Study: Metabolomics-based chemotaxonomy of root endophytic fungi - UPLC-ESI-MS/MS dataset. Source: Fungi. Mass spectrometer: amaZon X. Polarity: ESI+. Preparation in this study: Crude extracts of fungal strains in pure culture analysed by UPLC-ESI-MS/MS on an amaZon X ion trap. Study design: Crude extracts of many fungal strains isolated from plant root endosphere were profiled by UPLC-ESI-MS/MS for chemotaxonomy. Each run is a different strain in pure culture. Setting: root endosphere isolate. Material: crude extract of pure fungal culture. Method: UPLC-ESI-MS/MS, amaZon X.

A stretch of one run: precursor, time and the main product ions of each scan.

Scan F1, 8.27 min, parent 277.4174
119.111: 98
121.140: 201
133.118: 64
135.072: 179
145.066: 67
147.072: 278
149.134: 284
159.108: 86
161.130: 241
162.114: 89
163.120: 159
171.091: 135
173.123: 124
175.093: 246
185.113: 174
189.076: 183
193.099: 260
195.120: 128
199.139: 113
207.124: 537
217.132: 546
218.177: 64
221.107: 228
231.139: 219
241.139: 726
242.155: 139
259.151: 999
260.174: 59

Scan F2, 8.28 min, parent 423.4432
132.929: 87
181.029: 76
223.053: 280
250.991: 95
277.221: 270
278.168: 81
279.159: 206
295.162: 748
296.167: 159
310.022: 84
321.137: 71
329.116: 70
332.188: 122
335.085: 216
337.236: 84
347.232: 94
351.095: 999
352.139: 96
369.081: 987
370.106: 154
371.064: 122
377.218: 88
391.134: 70
403.321: 224
404.240: 199
405.182: 310
405.355: 127
406.121: 127

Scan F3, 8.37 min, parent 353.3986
113.130: 21
121.165: 105
129.113: 65
131.121: 56
133.121: 33
135.129: 66
145.090: 58
147.117: 39
149.112: 67
151.100: 28
159.149: 95
161.082: 48
163.107: 58
173.120: 101
175.123: 22
177.119: 124
179.171: 21
187.116: 53
201.170: 24
219.171: 82
243.183: 639
244.170: 129
261.175: 999
262.225: 218
279.195: 105
335.226: 251
336.301: 21

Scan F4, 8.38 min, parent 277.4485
107.073: 118
121.115: 168
131.104: 100
133.042: 159
135.107: 100
147.124: 151
149.110: 352
157.029: 108
159.115: 117
161.103: 213
163.118: 207
171.068: 187
175.026: 300
177.142: 128
179.023: 100
185.091: 127
189.048: 215
193.070: 145
195.123: 220
203.097: 202
207.107: 534
217.149: 720
221.141: 215
231.224: 258
235.123: 108
241.150: 667
259.168: 999
260.171: 110

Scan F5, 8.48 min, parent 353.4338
107.103: 31
121.145: 72
129.029: 65
131.089: 91
133.104: 31
135.120: 62
137.113: 57
147.114: 33
149.135: 76
159.140: 65
161.159: 29
163.161: 79
173.103: 108
175.173: 47
177.116: 70
219.196: 50
233.230: 56
241.150: 39
243.192: 606
244.191: 43
259.293: 58
261.195: 999
262.165: 57
277.221: 58
279.151: 142
333.209: 135
334.183: 85
335.198: 291

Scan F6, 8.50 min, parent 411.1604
162.177: 31
174.003: 34
255.115: 58
267.101: 41
269.083: 166
275.163: 36
285.023: 41
288.933: 26
297.174: 40
311.168: 47
317.175: 999
318.211: 190
319.202: 87
335.192: 47
337.236: 49
345.232: 34
347.352: 32
349.203: 86
351.167: 70
355.250: 30
363.219: 40
363.985: 27
366.121: 29
391.208: 203
392.222: 54
392.787: 49
393.267: 387
394.185: 85

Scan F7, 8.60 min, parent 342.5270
233.223: 108
268.262: 166
269.226: 28
270.270: 35
278.259: 93
279.270: 36
296.233: 132
297.243: 29
314.258: 999
315.236: 157
324.220: 718
325.249: 147

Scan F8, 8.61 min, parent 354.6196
161.109: 26
171.047: 29
177.199: 31
233.132: 23
243.178: 110
244.218: 32
250.157: 21
261.151: 198
262.160: 40
268.250: 20
277.138: 51
279.190: 41
295.210: 999
296.201: 87
310.248: 59
314.222: 63
320.241: 23
335.130: 56
336.162: 28
337.204: 28
338.167: 174

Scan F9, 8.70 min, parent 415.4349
115.083: 38
117.061: 25
119.101: 999
127.033: 54
133.118: 140
151.064: 63
246.979: 63
251.038: 21
259.047: 73
277.069: 148
279.102: 65
295.060: 406
295.804: 43
396.318: 34
397.178: 224

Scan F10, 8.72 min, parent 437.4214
157.150: 63
165.022: 34
223.058: 29
226.991: 29
238.941: 51
243.130: 43
249.116: 50
267.149: 52
272.973: 43
281.209: 51
282.034: 42
287.022: 36
303.061: 999
304.104: 111
307.178: 55
343.959: 42
377.173: 32
379.165: 86
390.055: 29
391.170: 29
391.402: 27
393.085: 32
401.234: 26
407.078: 130
418.264: 37
419.295: 163
420.142: 74
421.266: 105

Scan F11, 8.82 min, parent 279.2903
107.125: 81
109.058: 97
119.112: 79
121.123: 167
123.094: 83
131.072: 134
135.061: 188
137.145: 97
145.125: 126
149.105: 250
151.105: 96
159.128: 147
161.133: 78
163.130: 236
165.099: 78
167.064: 169
173.138: 141
177.086: 223
179.198: 87
181.084: 183
187.082: 124
195.080: 107
209.137: 99
219.234: 316
243.156: 999
244.224: 120
261.150: 755
262.169: 108

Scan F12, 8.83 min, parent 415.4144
115.078: 30
119.087: 999
120.055: 117
126.974: 102
133.061: 171
247.018: 83
257.053: 25
258.981: 66
270.935: 26
277.203: 111
279.055: 29
295.068: 434
296.015: 28
313.148: 27
314.067: 30
351.094: 31
353.097: 40
355.283: 41
370.214: 34
373.054: 44
386.191: 34
391.306: 35
395.273: 42
396.065: 36
396.286: 33
397.168: 147
398.184: 68
413.804: 31

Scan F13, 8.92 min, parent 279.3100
105.085: 228
119.120: 208
121.159: 357
135.113: 607
145.106: 201
147.147: 276
149.104: 945
159.092: 227
161.128: 392
163.089: 635
165.085: 293
167.079: 252
173.099: 375
175.070: 283
177.107: 414
181.105: 316
193.059: 199
195.085: 387
207.093: 215
217.108: 277
219.190: 296
221.141: 250
231.211: 338
241.162: 719
243.187: 891
259.180: 999
260.214: 253
261.169: 908

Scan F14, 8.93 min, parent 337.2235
120.022: 21
149.991: 24
181.173: 29
195.056: 82
209.268: 31
211.084: 102
212.041: 22
227.840: 44
235.997: 25
242.991: 28
257.194: 40
275.039: 31
277.186: 35
287.195: 43
291.173: 33
293.054: 35
294.260: 28
303.230: 52
309.147: 23
313.176: 32
317.190: 397
318.118: 58
319.151: 999
320.111: 116
331.970: 22

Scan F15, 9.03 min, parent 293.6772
105.128: 46
109.110: 261
119.142: 52
131.115: 36
137.048: 924
138.099: 60
147.097: 54
155.072: 71
159.135: 34
161.140: 33
163.136: 75
165.131: 557
166.089: 50
169.103: 54
173.105: 103
179.129: 32
183.102: 48
187.065: 56
191.104: 83
193.128: 39
205.129: 40
215.182: 90
229.170: 53
239.186: 169
257.202: 201
258.191: 46
275.195: 999
276.183: 135

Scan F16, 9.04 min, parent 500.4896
244.076: 76
264.244: 51
282.273: 21
310.237: 193
311.177: 37
328.316: 41
436.363: 22
482.364: 999
483.345: 270
484.387: 41

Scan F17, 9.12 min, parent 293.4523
109.103: 288
119.105: 68
121.092: 42
131.065: 35
137.080: 890
138.086: 66
145.027: 32
147.048: 48
149.111: 85
159.061: 43
161.097: 74
163.156: 51
165.147: 504
166.078: 45
169.063: 55
173.072: 93
175.024: 32
177.118: 97
183.119: 51
187.041: 92
191.092: 77
215.151: 58
229.136: 50
239.121: 197
249.234: 50
257.088: 121
275.152: 999
276.088: 99

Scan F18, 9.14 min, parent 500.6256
192.971: 21
198.195: 42
244.134: 50
264.323: 57
282.275: 58
291.150: 21
310.245: 126
311.332: 62
327.195: 33
328.266: 46
329.211: 33
333.000: 24
436.347: 48
437.151: 23
453.287: 29
455.253: 26
456.268: 22
464.377: 44
465.247: 28
469.103: 23
481.205: 177
482.343: 999
483.308: 279
484.252: 138

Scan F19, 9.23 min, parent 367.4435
207.081: 61
225.052: 140
317.175: 999
318.168: 215
335.276: 29
348.128: 31
349.212: 534
350.196: 196

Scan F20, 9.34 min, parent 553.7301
221.143: 126
223.053: 148
275.126: 106
277.130: 107
297.199: 133
330.298: 123
331.118: 147
365.287: 188
381.263: 156
385.398: 103
391.386: 156
399.287: 301
400.191: 224
403.360: 117
407.331: 104
417.375: 120
425.302: 155
433.310: 169
439.337: 189
451.307: 156
481.439: 102
499.458: 379
500.319: 187
517.395: 999
518.349: 143
535.335: 663
535.541: 110
536.387: 417

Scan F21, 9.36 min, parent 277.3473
121.094: 214
123.060: 126
133.148: 96
135.144: 194
145.168: 89
147.060: 232
153.091: 79
157.097: 81
159.125: 98
161.079: 222
163.147: 107
171.127: 146
175.098: 86
185.109: 174
189.067: 136
193.061: 155
195.145: 132
203.113: 121
207.120: 659
213.100: 108
215.113: 126
217.177: 386
221.046: 159
231.222: 404
241.183: 999
242.126: 148
259.176: 919
260.212: 213

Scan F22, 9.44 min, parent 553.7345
243.046: 170
277.147: 159
293.123: 136
309.162: 111
317.214: 107
351.309: 85
373.301: 114
380.211: 128
385.163: 95
399.267: 259
406.238: 101
411.315: 188
425.365: 97
439.370: 90
440.274: 179
443.355: 84
451.173: 117
452.345: 83
467.168: 215
499.415: 288
500.333: 144
511.237: 139
517.413: 584
518.313: 180
534.261: 304
535.313: 999
536.230: 305
537.285: 221

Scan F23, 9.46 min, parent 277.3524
109.150: 205
121.127: 266
123.129: 176
133.099: 123
135.072: 215
137.117: 247
145.125: 106
147.097: 324
149.093: 244
153.060: 121
159.109: 160
161.118: 148
165.111: 111
171.100: 302
175.089: 253
177.171: 149
179.092: 115
185.134: 236
189.089: 241
193.095: 194
195.130: 163
207.111: 484
217.166: 613
221.101: 184
231.238: 225
241.153: 939
242.187: 135
259.170: 999

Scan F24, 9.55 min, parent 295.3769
109.135: 34
119.049: 21
137.070: 189
147.098: 27
149.143: 22
159.153: 22
161.149: 44
163.105: 29
165.031: 59
167.160: 180
171.149: 23
173.068: 23
175.145: 38
177.077: 37
183.091: 20
193.089: 30
195.170: 22
215.167: 23
217.137: 23
231.191: 33
241.164: 161
257.168: 44
259.147: 115
275.172: 277
276.196: 50
277.192: 999
278.180: 59

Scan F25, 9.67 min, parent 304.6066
106.990: 25
111.030: 30
120.991: 24
137.044: 105
163.147: 46
175.085: 41
212.194: 999
213.241: 32
214.084: 25
223.985: 57
231.179: 30
248.147: 35
255.104: 37
267.180: 23
269.990: 30
271.022: 46
273.115: 112
275.092: 80
280.084: 29
280.803: 30
285.190: 107
287.115: 79
289.198: 50
302.210: 23

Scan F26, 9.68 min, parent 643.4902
248.081: 58
301.131: 46
315.082: 53
317.204: 86
329.026: 59
331.115: 77
333.162: 87
340.067: 61
348.162: 79
349.139: 184
351.162: 103
485.361: 57
531.305: 56
552.711: 49
581.186: 60
599.262: 226
600.196: 52
601.136: 59
606.365: 61
607.354: 69
611.126: 77
613.173: 47
623.328: 508
624.221: 261
624.410: 154
625.286: 999
626.306: 319
627.389: 130

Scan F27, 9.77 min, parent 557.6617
215.220: 106
251.140: 91
279.186: 99
281.254: 111
297.195: 76
335.279: 68
349.270: 77
395.298: 87
401.373: 185
405.380: 84
409.327: 256
415.384: 70
419.334: 73
423.290: 105
427.363: 89
429.396: 88
433.382: 96
437.369: 122
445.263: 75
451.376: 69
473.371: 110
503.385: 281
504.429: 136
521.428: 991
522.398: 411
539.403: 999
540.473: 323
555.280: 77

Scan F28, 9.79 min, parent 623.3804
315.137: 383
317.130: 127
331.141: 118
333.109: 570
334.093: 172
335.091: 230
337.120: 143
345.988: 121
348.128: 126
351.135: 272
353.072: 133
369.167: 192
405.151: 127
423.212: 999
441.100: 122
477.228: 352
495.229: 406
551.154: 759
569.228: 592
578.316: 162
589.267: 179
604.143: 898
604.382: 304
605.009: 296
605.246: 526
605.583: 322
606.181: 692
607.238: 411

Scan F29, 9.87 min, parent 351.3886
163.209: 180
173.115: 87
182.022: 90
188.959: 117
231.209: 75
238.022: 45
239.928: 128
243.174: 24
247.053: 145
254.928: 83
277.059: 28
283.022: 98
289.990: 52
319.111: 22
330.179: 106
330.697: 448
331.157: 266
331.344: 40
332.102: 873
333.194: 999
334.189: 134
335.207: 43
339.684: 619
340.185: 542
340.652: 143

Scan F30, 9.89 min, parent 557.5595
167.156: 37
277.159: 124
278.051: 56
279.162: 83
295.207: 999
296.241: 210
333.142: 42
353.082: 66
385.174: 424
386.246: 97
439.303: 44
444.333: 47
445.061: 39
471.189: 38
507.302: 63
508.125: 42
512.240: 43
521.269: 237
522.244: 123
525.284: 135
526.253: 45
538.214: 59
539.289: 511
540.156: 136
540.327: 44
541.064: 43
541.364: 63
555.218: 44

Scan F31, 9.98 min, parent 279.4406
107.114: 71
121.120: 72
123.134: 87
131.074: 122
135.116: 99
137.164: 57
145.100: 89
147.052: 55
149.106: 233
151.110: 85
153.076: 124
161.089: 56
163.166: 116
165.145: 73
167.110: 234
173.067: 151
177.158: 156
179.052: 55
181.114: 150
187.125: 69
191.079: 69
195.095: 79
196.145: 62
219.186: 266
243.179: 999
244.200: 133
261.201: 779
262.163: 110

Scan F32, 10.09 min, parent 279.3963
107.120: 237
119.098: 208
121.128: 382
133.118: 253
135.171: 465
145.115: 181
147.101: 286
149.138: 638
159.112: 183
161.123: 478
163.138: 504
167.104: 254
173.108: 212
175.122: 301
177.167: 264
181.082: 225
185.129: 226
195.114: 268
207.138: 206
217.166: 247
219.201: 294
221.157: 198
231.170: 290
241.179: 668
243.173: 839
259.170: 999
260.182: 246
261.178: 727

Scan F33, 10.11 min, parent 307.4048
105.041: 48
109.082: 234
119.144: 35
121.062: 37
131.135: 46
135.163: 51
137.069: 999
139.075: 33
145.159: 53
147.052: 59
149.110: 40
157.087: 37
163.022: 35
165.101: 451
173.141: 54
175.186: 38
177.027: 59
187.129: 84
191.086: 84
201.141: 36
215.159: 75
229.168: 97
239.215: 103
247.222: 55
257.165: 213
275.177: 778
276.101: 118
289.177: 69

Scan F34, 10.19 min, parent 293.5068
105.094: 66
107.116: 50
109.076: 310
121.084: 56
133.067: 42
135.122: 54
137.066: 999
138.075: 67
147.048: 60
155.027: 75
159.064: 55
161.133: 67
163.106: 84
165.131: 555
173.084: 128
177.092: 50
179.196: 47
183.091: 42
187.093: 92
191.114: 92
201.168: 41
215.188: 85
229.091: 70
239.157: 200
257.146: 207
258.132: 52
275.154: 926
276.214: 232

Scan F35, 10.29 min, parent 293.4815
105.129: 46
107.144: 40
109.107: 240
119.115: 51
121.092: 54
137.074: 823
147.086: 87
155.045: 80
157.101: 39
159.091: 70
161.160: 39
163.170: 101
165.134: 376
166.129: 38
169.110: 82
173.095: 88
177.126: 54
191.031: 36
215.092: 81
219.059: 36
229.154: 118
239.178: 160
240.172: 42
257.147: 146
258.176: 40
261.166: 36
275.160: 999
276.138: 131

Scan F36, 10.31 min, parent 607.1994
293.155: 31
315.185: 999
316.174: 139
405.149: 30
587.207: 53
587.380: 31
588.366: 211
589.447: 51
590.340: 49
605.345: 47

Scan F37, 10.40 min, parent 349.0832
317.214: 999
318.222: 110
331.199: 122

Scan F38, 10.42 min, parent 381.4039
149.178: 30
164.897: 27
225.026: 67
241.178: 31
252.085: 36
255.103: 75
269.147: 44
277.147: 30
293.147: 26
294.116: 28
295.296: 54
297.102: 28
326.053: 59
330.212: 35
331.263: 193
335.030: 30
336.247: 38
339.139: 152
344.116: 25
349.181: 318
350.269: 76
352.201: 28
361.335: 71
362.022: 46
363.204: 999
364.227: 191
369.834: 30
371.210: 34

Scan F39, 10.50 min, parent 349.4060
140.928: 21
157.866: 26
212.959: 55
221.176: 20
237.022: 23
252.209: 27
256.053: 27
290.022: 46
317.182: 958
318.081: 152
321.053: 31
326.006: 26
330.241: 110
331.194: 999
332.165: 24

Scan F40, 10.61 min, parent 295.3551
109.003: 23
137.032: 160
139.076: 20
147.110: 45
159.124: 38
165.024: 60
167.105: 189
171.129: 24
173.134: 21
175.110: 23
177.090: 38
183.060: 23
193.142: 30
217.141: 35
231.201: 50
241.188: 198
259.178: 101
277.174: 999
278.222: 119

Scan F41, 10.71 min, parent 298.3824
119.013: 116
121.130: 507
147.931: 126
157.140: 240
159.959: 293
165.083: 37
166.115: 89
174.115: 113
263.272: 70
268.307: 292
269.050: 40
270.271: 59
278.234: 999
279.255: 312

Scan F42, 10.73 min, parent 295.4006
106.053: 25
109.118: 71
119.066: 30
137.030: 90
147.104: 41
148.077: 24
154.983: 53
159.056: 50
161.116: 74
165.096: 35
167.115: 151
168.124: 29
171.151: 36
174.178: 35
175.136: 32
177.057: 36
177.231: 29
194.144: 31
217.248: 28
231.130: 47
232.241: 24
241.085: 102
259.195: 74
260.272: 27
276.172: 88
277.194: 999
278.153: 149
279.095: 25

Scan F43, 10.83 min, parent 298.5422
125.084: 27
150.967: 22
153.866: 21
168.106: 32
179.084: 29
183.144: 218
184.097: 28
184.866: 20
187.991: 36
200.084: 27
209.054: 33
215.155: 30
243.135: 42
243.299: 20
247.022: 27
261.195: 119
262.208: 21
278.171: 98
278.779: 32
279.211: 999
280.223: 152

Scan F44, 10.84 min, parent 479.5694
185.115: 82
221.009: 126
237.021: 69
310.202: 91
311.139: 81
317.144: 288
335.085: 156
337.067: 128
339.304: 88
349.025: 109
349.251: 88
350.192: 124
351.139: 68
365.205: 237
366.187: 86
367.220: 999
381.185: 74
393.059: 78
420.168: 88
423.089: 95
435.225: 87
442.336: 86
445.207: 146
451.323: 108
460.249: 244
461.245: 673
462.335: 440
463.268: 288

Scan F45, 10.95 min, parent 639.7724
242.999: 50
271.120: 51
287.094: 102
315.183: 41
317.188: 489
318.146: 122
335.173: 256
336.193: 84
343.040: 42
347.195: 401
348.266: 117
349.225: 46
375.166: 84
409.114: 44
419.122: 59
501.057: 44
513.181: 245
539.224: 51
553.212: 358
554.263: 138
555.205: 277
572.022: 41
605.285: 54
607.210: 53
620.220: 108
621.282: 999
622.409: 728
623.398: 378

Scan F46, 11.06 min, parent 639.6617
317.215: 88
331.160: 43
341.239: 119
342.201: 38
347.207: 305
348.199: 73
349.190: 31
375.182: 44
423.147: 22
457.169: 41
463.194: 24
501.072: 57
513.187: 50
521.314: 24
553.203: 71
554.225: 30
555.228: 43
556.212: 26
567.223: 34
595.295: 24
602.292: 28
603.123: 33
605.259: 28
619.419: 46
620.315: 69
621.318: 999
622.332: 388
623.356: 255

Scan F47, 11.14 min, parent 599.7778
257.097: 34
275.248: 46
293.163: 256
307.236: 999
308.234: 147
309.216: 31
361.231: 36
415.131: 46
429.406: 59
433.267: 31
448.991: 36
453.381: 34
461.263: 36
465.393: 49
514.179: 33
546.448: 54
549.347: 61
555.234: 37
563.352: 43
564.324: 35
564.539: 66
565.377: 49
567.338: 70
580.212: 68
581.327: 292
582.316: 154
583.304: 94
583.548: 46

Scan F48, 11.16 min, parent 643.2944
315.192: 108
317.121: 75
330.080: 60
331.173: 230
332.105: 62
333.090: 145
347.182: 172
348.156: 78
349.128: 289
351.196: 118
393.198: 67
449.256: 72
467.224: 74
473.270: 149
501.067: 65
581.176: 79
582.307: 52
599.179: 70
599.361: 64
607.364: 76
608.339: 53
609.377: 70
623.314: 810
624.263: 384
624.510: 80
625.323: 999
626.325: 520
627.341: 177

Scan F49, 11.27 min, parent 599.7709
255.016: 89
257.089: 79
293.171: 192
295.222: 90
301.277: 100
307.198: 376
308.190: 83
309.258: 256
315.170: 67
333.208: 88
415.199: 155
431.236: 71
451.286: 83
467.370: 120
473.280: 77
511.211: 61
513.174: 65
539.397: 94
549.408: 100
555.200: 108
563.278: 126
564.398: 87
565.357: 79
580.362: 181
581.346: 245
582.228: 93
582.614: 114
583.349: 999

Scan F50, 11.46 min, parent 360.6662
268.276: 677
269.317: 114
301.189: 999
341.362: 43

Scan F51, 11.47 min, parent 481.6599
183.066: 54
185.095: 47
226.184: 64
264.223: 85
283.093: 56
299.016: 54
308.250: 103
309.203: 79
310.283: 233
311.229: 66
315.086: 97
319.136: 108
353.204: 90
367.284: 46
377.741: 46
401.186: 46
405.088: 60
421.278: 83
437.286: 54
439.265: 66
445.121: 118
449.209: 43
462.267: 141
463.290: 648
464.371: 999
464.834: 52
465.349: 678
474.147: 46
